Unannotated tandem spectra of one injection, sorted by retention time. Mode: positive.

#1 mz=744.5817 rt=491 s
ProductMz: 101.094 109.067 115.106 117.092 133.087 139.150 175.145 225.248 291.969 298.737 356.781 371.219 379.252 411.362 413.300 595.487 677.577 744.580
rel. int.: 31 28 31 29 38 28 31 39 30 31 31 31 36 31 31 28 34 100

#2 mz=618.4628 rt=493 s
ProductMz: 105.070 117.089 126.997 142.168 187.132 192.117 227.050 259.162 289.218 296.871 315.316 327.040 347.210 421.382 474.973 482.319 503.373 618.460
rel. int.: 12 14 14 16 14 16 14 13 15 13 14 17 17 13 14 13 16 100

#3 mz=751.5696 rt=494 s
ProductMz: 101.096 115.110 173.152 175.129 231.049 231.204 232.201 249.208 265.136 270.224 298.740 330.236 455.809 458.776 520.292 733.613 745.553 749.542
rel. int.: 37 49 100 33 30 40 34 40 32 33 34 31 33 32 33 33 40 43

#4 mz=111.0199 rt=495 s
ProductMz: 88.002 91.008 100.013 101.124 106.016 109.038 109.133 111.019
rel. int.: 89 79 100 25 99 49 18 97

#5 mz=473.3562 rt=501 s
ProductMz: 92.092 115.111 116.118 117.090 135.005 174.118 175.132 175.158 188.940 214.012 233.177 249.145 291.219 302.041 333.815 428.738 471.323 471.354
rel. int.: 45 55 49 100 49 40 44 55 44 44 46 59 41 45 46 38 58 42

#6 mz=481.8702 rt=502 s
ProductMz: 81.030 115.112 117.093 117.114 173.154 174.155 175.131 176.162 185.142 199.031 231.190 322.315 388.271 445.336 458.781 463.316 463.400 466.370
rel. int.: 23 100 40 26 76 37 22 22 26 21 34 22 21 22 26 21 32 27

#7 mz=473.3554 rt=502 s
ProductMz: 93.073 101.094 115.112 117.087 118.095 172.117 175.161 188.124 188.921 190.163 213.167 229.083 265.178 328.822 334.815 361.188 412.339 435.785
rel. int.: 62 47 93 53 66 100 56 51 60 42 64 47 40 58 43 37 60 44

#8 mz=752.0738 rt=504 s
ProductMz: 89.059 115.113 159.135 173.151 184.896 189.137 203.096 210.050 215.166 250.220 328.260 330.237 346.782 484.710 589.425 706.755 750.001 752.074
rel. int.: 100 81 63 80 44 59 45 52 44 61 57 44 50 45 49 57 54 57

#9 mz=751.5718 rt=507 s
ProductMz: 87.108 115.111 173.158 249.208 270.220 309.228 313.187 329.255 428.302 557.401 583.691 617.819 683.115 709.875 743.570 748.995 749.472 751.566
rel. int.: 49 60 56 42 67 51 58 54 44 43 49 45 50 43 54 54 46 100

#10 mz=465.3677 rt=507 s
ProductMz: 107.963 171.997 172.083 178.802 183.205 198.036 239.184 265.194 330.244 333.002 397.237 404.785 408.228 421.345 421.410 427.221 433.303 465.374
rel. int.: 30 30 41 29 30 29 31 37 27 24 45 27 30 24 28 41 36 100

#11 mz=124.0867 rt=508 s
ProductMz: 123.091 124.039 124.085
rel. int.: 34 68 100

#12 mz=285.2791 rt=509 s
ProductMz: 107.963 111.119 149.134 157.091 163.146 173.149 178.797 209.120 212.880 215.201 216.925 247.248 265.716 267.908 273.899 285.275
rel. int.: 38 53 41 5 32 51 5 24 41 34 41 41 62 27 17 100

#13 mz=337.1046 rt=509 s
ProductMz: 89.059 140.068 150.985 184.890 213.234 268.852 269.283 296.156 302.805 317.997 320.302 320.690 322.273 327.242 335.139 337.105
rel. int.: 41 57 38 48 27 45 21 30 40 28 34 16 13 14 34 100

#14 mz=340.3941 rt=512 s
ProductMz: 94.075 163.143 163.974 169.133 184.885 254.939 258.836 259.861 293.861 338.111 340.393
rel. int.: 10 1 10 6 10 6 5 6 7 8 100

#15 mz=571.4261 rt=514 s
ProductMz: 99.117 115.111 117.090 133.090 169.196 187.103 252.173 301.223 318.207 344.767 377.798 386.296 436.776 554.898 563.422 564.001 564.416 568.447
rel. int.: 90 50 49 100 50 52 49 83 69 55 67 59 48 59 97 71 50 81

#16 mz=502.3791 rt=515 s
ProductMz: 115.115 117.092 175.133 184.888 252.874 269.126 282.843 333.184 362.216 370.725 377.805 379.814 433.274 439.862 496.883 499.358 499.389 500.389
rel. int.: 38 100 34 35 33 44 42 33 71 44 39 39 33 34 46 38 36 34

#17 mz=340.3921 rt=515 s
ProductMz: 155.075 158.965 184.893 205.083 216.924 252.874 256.262 257.153 272.912 294.874 307.187 338.276 340.395
rel. int.: 4 14 11 11 15 8 8 14 8 10 9 25 100

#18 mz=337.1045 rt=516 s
ProductMz: 115.079 132.982 139.152 187.949 201.115 228.896 233.017 235.110 266.193 281.938 291.253 300.816 319.332 335.186 337.107
rel. int.: 100 40 49 52 49 41 48 54 40 60 34 53 38 61 79

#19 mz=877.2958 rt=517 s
ProductMz: 158.965 169.175 175.158 195.146 204.154 325.898 329.183 439.983 440.316 448.299 563.373 621.416 737.499 785.406 795.550 874.708 875.645 877.294
rel. int.: 52 47 48 46 100 52 49 57 69 48 47 55 47 49 54 48 49 79

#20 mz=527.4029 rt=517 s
ProductMz: 99.044 133.086 221.144 229.147 232.120 277.835 339.740 367.815 392.752 395.738 401.756 430.280 518.893 519.394 522.367 524.362 524.859 525.374
rel. int.: 30 70 50 53 36 31 37 35 30 32 33 29 42 55 36 69 100 93

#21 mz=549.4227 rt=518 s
ProductMz: 99.080 115.113 117.098 133.081 185.134 214.153 232.190 236.089 251.196 252.840 298.744 319.261 327.749 330.230 527.997 542.396 543.369 546.673
rel. int.: 50 49 52 100 53 62 48 48 51 54 61 49 48 54 73 91 61 48

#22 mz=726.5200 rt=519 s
ProductMz: 76.071 133.928 147.102 175.133 215.142 270.710 309.221 315.277 328.754 331.234 358.277 367.281 389.251 389.737 422.354 444.829 679.462 726.520
rel. int.: 37 42 36 100 45 39 34 36 33 36 42 52 51 34 37 36 34 45

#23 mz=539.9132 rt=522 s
ProductMz: 81.034 99.081 101.098 115.113 117.091 171.838 173.153 175.132 204.148 214.157 231.197 233.175 238.944 269.723 270.223 298.737 347.280 424.324
rel. int.: 21 22 31 100 36 22 86 24 21 30 95 52 21 21 29 35 26 34

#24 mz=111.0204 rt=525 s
ProductMz: 98.002 100.006 100.050 109.017 111.017
rel. int.: 25 88 15 100 84

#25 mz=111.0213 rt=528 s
ProductMz: 100.012 109.019
rel. int.: 100 98

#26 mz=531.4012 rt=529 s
ProductMz: 80.948 117.090 121.101 129.087 167.926 175.139 184.884 186.934 226.953 283.265 322.854 376.771 409.776 413.264 449.263 486.993 522.370 529.487
rel. int.: 45 65 44 42 65 42 43 57 100 71 55 55 61 49 51 47 56 43

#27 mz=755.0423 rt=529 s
ProductMz: 87.046 115.113 117.093 127.077 262.208 311.296 365.154 410.798 425.300 431.162 503.320 563.382 589.294 674.502 693.017 703.660 744.064 755.041
rel. int.: 55 100 81 54 53 51 59 61 60 54 58 65 51 50 65 61 58 86

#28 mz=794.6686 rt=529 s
ProductMz: 113.132 117.090 133.085 175.132 246.102 255.227 283.263 284.265 311.305 327.284 337.187 371.330 396.829 457.317 528.778 745.642 759.582 794.679
rel. int.: 22 21 27 33 26 25 100 35 21 24 27 21 19 23 19 18 18 29

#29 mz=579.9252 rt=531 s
ProductMz: 115.113 117.093 158.978 173.154 214.155 215.159 224.893 272.187 272.696 296.881 298.727 299.246 330.244 457.304 539.912 569.443 577.444 579.930
rel. int.: 81 85 32 100 59 36 35 34 35 36 33 34 35 34 32 33 40 51

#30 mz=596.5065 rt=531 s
ProductMz: 87.043 89.065 118.062 151.110 158.964 247.022 255.235 265.191 273.201 296.268 317.724 329.204 336.213 361.029 391.399 502.775 580.495 596.501
rel. int.: 34 37 36 37 34 31 32 34 38 37 31 33 32 35 31 36 49 100

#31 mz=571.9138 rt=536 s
ProductMz: 81.030 101.097 115.079 115.112 117.091 118.095 173.154 175.131 185.139 214.155 231.196 233.177 243.173 299.248 301.219 347.281 424.321 498.396
rel. int.: 29 50 21 100 58 19 87 51 25 40 23 40 17 20 14 20 16 15

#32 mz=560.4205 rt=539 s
ProductMz: 115.113 117.091 117.107 153.088 165.925 175.129 184.885 199.165 229.989 245.045 254.943 309.218 329.197 349.248 357.273 391.222 416.905 443.306
rel. int.: 37 100 46 36 35 78 32 35 61 37 39 35 36 37 39 33 43 37

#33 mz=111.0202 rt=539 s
ProductMz: 88.002 106.014 109.021
rel. int.: 100 90 100

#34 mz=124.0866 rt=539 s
ProductMz: 113.032 124.087
rel. int.: 11 100

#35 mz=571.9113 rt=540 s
ProductMz: 101.096 115.110 116.115 117.090 119.101 173.153 175.136 185.130 189.145 214.152 231.194 233.172 243.179 269.714 272.195 347.280 365.288 424.332
rel. int.: 20 100 12 36 11 69 18 22 11 28 16 10 14 22 16 16 11 12

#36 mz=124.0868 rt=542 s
ProductMz: 80.728 124.086
rel. int.: 15 100

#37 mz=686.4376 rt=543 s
ProductMz: 170.117 175.134 226.948 233.177 258.887 303.185 309.275 369.302 381.286 390.852 395.270 402.807 412.770 433.811 453.854 569.385 684.582 686.438
rel. int.: 9 11 10 9 11 9 15 9 9 9 10 10 13 10 10 9 10 100

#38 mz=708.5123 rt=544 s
ProductMz: 157.121 164.074 166.130 211.206 328.082 411.294 439.202 495.265 508.394 533.878 551.330 607.390 608.386 643.825 663.452 696.821 705.465 708.509
rel. int.: 33 31 28 27 49 27 81 78 26 28 77 27 30 28 100 29 34 82

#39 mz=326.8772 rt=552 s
ProductMz: 90.978 91.981 107.965 158.964 159.965 184.888 192.959 200.864 208.913 209.120 210.883 234.896 261.106 261.897 279.909 280.901 311.207 325.269
rel. int.: 100 30 20 36 26 19 39 25 26 32 34 26 28 29 31 25 23 19

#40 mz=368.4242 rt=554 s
ProductMz: 86.930 113.064 140.090 184.888 211.166 252.878 263.172 284.293 307.975 308.244 322.666 324.332 349.653 363.811 366.170 366.261 366.372 368.424
rel. int.: 8 3 10 13 4 3 8 8 3 7 4 8 7 4 3 6 7 100

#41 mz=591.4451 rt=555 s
ProductMz: 101.096 115.113 168.899 173.153 175.130 185.894 191.176 214.159 218.920 231.200 260.140 272.191 289.235 348.276 383.320 521.749 589.438 591.439
rel. int.: 57 47 45 49 50 50 46 74 47 48 53 50 44 42 44 50 100 71

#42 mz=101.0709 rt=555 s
ProductMz: 98.006 98.278 101.072
rel. int.: 50 5 100

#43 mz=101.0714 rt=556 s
ProductMz: 98.010 101.071
rel. int.: 50 100

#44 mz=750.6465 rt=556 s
ProductMz: 98.132 115.112 127.118 133.088 199.169 213.060 218.926 255.231 257.090 283.263 284.263 499.368 532.713 634.664 679.551 680.941 747.573 750.647
rel. int.: 18 21 18 27 21 19 18 27 19 100 27 18 19 26 19 18 18 74

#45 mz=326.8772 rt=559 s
ProductMz: 90.977 91.057 108.998 118.077 133.097 134.977 135.118 158.964 160.911 221.149 226.952 233.904 261.106 270.285 279.896 284.820 293.289 309.256
rel. int.: 100 10 35 16 48 33 30 72 28 38 38 37 28 18 19 23 25 37

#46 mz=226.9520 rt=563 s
ProductMz: 90.977 91.978 107.965 143.964 149.062 158.935 158.966 161.017 161.133 161.969 184.982 186.899 187.097 204.990 226.949
rel. int.: 59 19 21 20 19 18 100 13 17 25 21 15 10 23 12

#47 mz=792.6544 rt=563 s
ProductMz: 89.071 117.089 123.940 138.909 173.149 190.904 191.187 227.199 228.196 253.235 267.251 281.249 309.281 406.768 407.762 434.695 790.702 792.655
rel. int.: 16 15 15 16 32 16 15 18 14 17 16 100 24 18 15 14 19 83

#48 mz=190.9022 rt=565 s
ProductMz: 123.940 151.122 151.959
rel. int.: 77 100 73

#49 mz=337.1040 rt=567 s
ProductMz: 120.001 133.088 184.887 202.892 203.008 249.955 272.056 312.038 319.275 324.851 335.259 337.105
rel. int.: 25 37 39 27 22 12 45 24 8 22 24 100

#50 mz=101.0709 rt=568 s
ProductMz: 101.071
rel. int.: 100

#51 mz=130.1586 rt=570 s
ProductMz: 93.296 99.512 108.515 111.019 130.161
rel. int.: 15 17 16 16 100

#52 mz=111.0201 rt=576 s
ProductMz: 87.960
rel. int.: 100

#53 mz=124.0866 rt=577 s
ProductMz: 123.091 123.965 124.037 124.087 124.165
rel. int.: 11 14 14 100 2

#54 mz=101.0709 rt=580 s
ProductMz: 87.602 101.070
rel. int.: 15 100

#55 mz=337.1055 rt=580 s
ProductMz: 107.961 150.998 200.957 248.904 268.263 301.251 317.233 319.268 320.281 321.210 321.713 335.245 337.106
rel. int.: 47 27 29 33 20 27 28 49 24 28 4 54 100

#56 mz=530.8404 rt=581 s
ProductMz: 80.949 117.086 134.998 158.962 159.975 160.952 191.922 206.898 207.096 225.872 226.952 288.826 315.832 328.855 339.052 414.065 441.331 516.364
rel. int.: 27 24 21 44 22 24 30 28 30 21 100 23 25 31 21 24 21 21

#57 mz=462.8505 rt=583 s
ProductMz: 90.976 97.103 99.119 158.964 203.059 226.953 258.954 296.861 352.809 392.891 417.315 418.180 418.802 418.864 428.240 457.317 460.370 461.300
rel. int.: 33 23 26 42 23 100 29 24 25 23 27 28 30 28 29 26 25 35

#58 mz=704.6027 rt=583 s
ProductMz: 133.090 176.104 219.161 226.947 253.212 264.900 267.231 281.245 282.253 283.262 308.264 334.822 350.802 380.891 415.024 672.562 701.423 704.603
rel. int.: 22 21 22 26 24 20 19 100 41 46 19 26 17 18 17 18 25 66

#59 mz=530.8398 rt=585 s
ProductMz: 90.978 117.086 123.120 158.962 171.135 173.130 176.149 184.885 226.953 235.973 266.978 270.017 283.267 364.862 383.818 390.966 460.754 511.761
rel. int.: 49 36 40 73 40 49 37 39 75 34 40 39 100 42 34 38 38 35

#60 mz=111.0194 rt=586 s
ProductMz: 88.002 97.011 100.010 109.015
rel. int.: 100 63 62 68

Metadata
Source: Homo sapiens
Mass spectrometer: maXis
This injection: time: week 9; material: skin swab, Arm; clinical group: healthy; method: C18 positive ESI, maXis Q-TOF; treatment: personal products resumed
Data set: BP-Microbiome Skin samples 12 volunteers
